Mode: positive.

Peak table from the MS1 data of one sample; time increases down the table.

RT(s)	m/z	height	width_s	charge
481	748.524	6.5e3	41	-
481	186.980	6.4e3	40	-
481	626.393	5.0e3	21	-
481	882.491	4.9e3	21	-
481	770.610	4.7e3	2	-
481	400.304	4.2e3	18	-
481	802.519	3.9e3	36	1
481	822.529	3.7e3	37	-
481	321.314	3.3e3	6	-
481	771.499	3.2e3	33	-
481	406.538	2.8e3	4	-
481	678.503	2.4e3	7	-
481	561.417	2.3e3	3	-
481	550.423	2.2e3	5	-
481	516.387	5.9e3	18	-
481	769.581	5.5e3	13	-
481	750.537	5.3e3	49	-
481	816.587	2.6e3	30	-
481	852.558	2.3e3	19	-
482	865.514	5.6e3	12	-
482	603.533	5.2e3	10	-
482	792.567	4.6e3	19	-
482	740.529	4.3e3	28	-
482	718.551	3.5e3	4	-
482	818.596	3.2e3	10	-
482	866.532	3.1e3	4	-
482	909.534	2.4e3	4	-
482	651.566	2.1e3	2	-
482	329.270	5.4e3	19	-
482	876.572	5.0e3	19	-
482	848.537	4.9e3	23	-
482	699.529	4.6e3	15	-
482	799.543	4.4e3	3	-
482	284.913	3.3e3	3	-
482	670.414	3.2e3	3	-
482	890.529	2.9e3	12	-
482	735.587	2.8e3	50	-
482	534.394	2.6e3	8	-
482	235.046	2.0e3	2	-
482	742.552	5.4e3	3	-
482	700.522	3.2e3	6	-
482	504.350	2.6e3	2	-
482	648.460	2.6e3	10	1
482	368.427	2.5e3	2	-
482	272.149	2.3e3	12	-
482	191.132	2.2e3	2	-
482	273.156	2.2e3	3	-
482	747.488	2.1e3	13	-
483	770.592	5.2e3	5	-
483	677.548	5.0e3	5	-
483	767.549	3.4e3	44	-
483	578.409	2.8e3	3	-
483	451.297	2.3e3	16	-
483	638.446	2.2e3	7	-
483	707.588	2.1e3	10	-
483	889.524	6.5e3	19	-
483	754.532	6.4e3	2	-
483	365.135	2.1e3	14	-
483	796.623	5.5e3	30	-
483	89.507	4.8e3	43	-
483	836.608	3.4e3	27	-
483	534.390	2.8e3	9	-
483	283.175	2.7e3	2	-
483	891.539	2.6e3	11	-
484	753.536	6.1e3	8	-
484	362.238	3.7e3	25	-
484	384.306	3.7e3	22	-
484	245.099	3.2e3	7	-
484	749.520	3.2e3	6	-
484	763.608	2.7e3	52	-
484	399.248	2.2e3	2	-
484	745.595	5.3e3	53	-
484	877.576	2.5e3	30	-
484	264.268	2.5e3	9	-
484	829.550	7.6e3	9	-
484	846.528	4.7e3	8	-
485	856.576	4.6e3	21	-
485	835.601	4.2e3	25	-
485	248.055	3.5e3	10	-
485	743.553	2.8e3	8	-
485	754.540	6.6e3	11	-
485	747.600	6.6e3	9	-
485	236.070	6.4e3	4	-
485	872.535	4.5e3	7	-
485	218.148	4.2e3	8	-
485	605.555	3.7e3	1	-
485	342.278	3.5e3	7	2
485	604.436	3.4e3	19	-
485	797.623	2.5e3	43	-
485	648.467	2.3e3	3	-
485	247.163	4.4e3	4	-
485	718.572	3.6e3	3	-
485	515.361	3.3e3	5	-
485	282.277	3.1e3	9	-
485	863.497	2.4e3	5	-
485	915.533	2.3e3	2	-
485	239.149	2.3e3	2	-
485	504.347	2.3e3	5	-
485	855.566	2.2e3	12	-
485	597.335	2.0e3	9	-
486	471.330	4.6e3	46	-
486	667.485	2.7e3	6	-
486	707.590	2.5e3	10	-
486	771.613	2.1e3	47	-
486	643.256	2.0e3	8	-
486	310.314	2.0e3	2	-
486	734.566	8.3e3	57	-
486	799.519	3.9e3	3	-
486	284.910	3.0e3	15	-
486	368.424	2.9e3	25	-
486	820.520	7.1e3	29	-
486	793.550	3.0e3	4	-
486	152.082	2.8e3	10	-
487	327.198	3.6e3	61	-
487	707.601	2.6e3	3	-
487	627.541	3.0e3	7	-
487	236.073	6.9e3	3	-
487	851.547	5.0e3	2	-
487	770.612	4.2e3	5	-
487	164.120	3.0e3	3	-
487	258.136	2.8e3	4	-
487	883.508	2.7e3	1	-
487	795.624	2.5e3	11	-
487	915.547	2.4e3	9	-
487	283.172	2.3e3	6	-
488	890.526	3.5e3	8	-
488	821.520	3.1e3	4	-
488	625.547	7.0e3	4	1
488	142.988	4.8e3	15	-
488	799.539	4.4e3	2	-
488	312.152	2.8e3	13	-
488	227.127	2.0e3	10	-
488	136.021	7.3e3	171	-
488	230.141	4.2e3	6	-
488	190.107	3.8e3	55	-
488	550.425	2.4e3	8	-
488	651.826	2.1e3	2	-
489	248.055	4.3e3	4	-
489	699.564	3.4e3	4	-
489	414.274	2.3e3	3	-
489	851.554	4.3e3	9	-
489	174.101	2.3e3	51	-
489	353.299	2.0e3	4	-
489	272.149	2.5e3	2	-
489	693.622	2.2e3	2	-
490	846.537	3.7e3	3	-
490	818.603	2.8e3	7	-
490	236.070	7.0e3	3	-
490	271.154	2.7e3	3	-
490	166.984	2.2e3	7	-
490	799.519	3.4e3	4	-
490	333.154	2.1e3	8	-
490	274.273	2.1e3	2	-
491	218.151	4.2e3	6	-
491	271.151	3.0e3	4	-
491	770.588	3.9e3	7	-
491	534.385	2.7e3	8	-
491	749.515	2.2e3	5	-
491	904.468	2.0e3	6	-
491	894.559	2.2e3	4	-
491	177.113	3.3e3	100	-
491	245.099	3.0e3	3	-
491	605.554	2.1e3	2	-
491	714.444	2.0e3	12	-
492	292.114	2.6e3	13	-
492	126.067	2.2e3	8	-
492	848.538	4.5e3	14	-
492	133.064	2.6e3	7	-
492	429.341	2.6e3	3	1
492	728.578	6.8e3	4	-
492	747.608	5.3e3	14	-
492	890.531	2.5e3	3	1
493	846.529	3.2e3	11	-
493	171.148	2.6e3	43	-
493	495.321	2.0e3	9	-
493	742.557	3.2e3	3	-
493	718.555	3.1e3	4	-
493	473.362	2.7e3	12	-
493	152.083	2.5e3	2	-
493	872.533	4.7e3	18	-
493	876.571	3.6e3	8	-
494	236.070	7.6e3	5	-
494	648.461	2.4e3	18	-
494	305.156	5.9e3	83	-
494	399.254	3.2e3	21	-
494	640.585	2.7e3	4	-
494	517.387	2.6e3	18	-
494	429.333	2.4e3	3	-
494	898.550	2.2e3	11	-
494	414.275	2.1e3	3	-
494	626.395	4.6e3	19	1
494	515.357	3.6e3	13	-
494	568.568	3.6e3	6	-
494	191.127	2.6e3	17	-
494	315.192	2.1e3	3	-
495	534.388	2.5e3	9	-
495	561.413	2.3e3	13	-
495	134.070	2.2e3	5	-
495	856.572	3.5e3	11	-
495	428.334	7.8e3	19	-
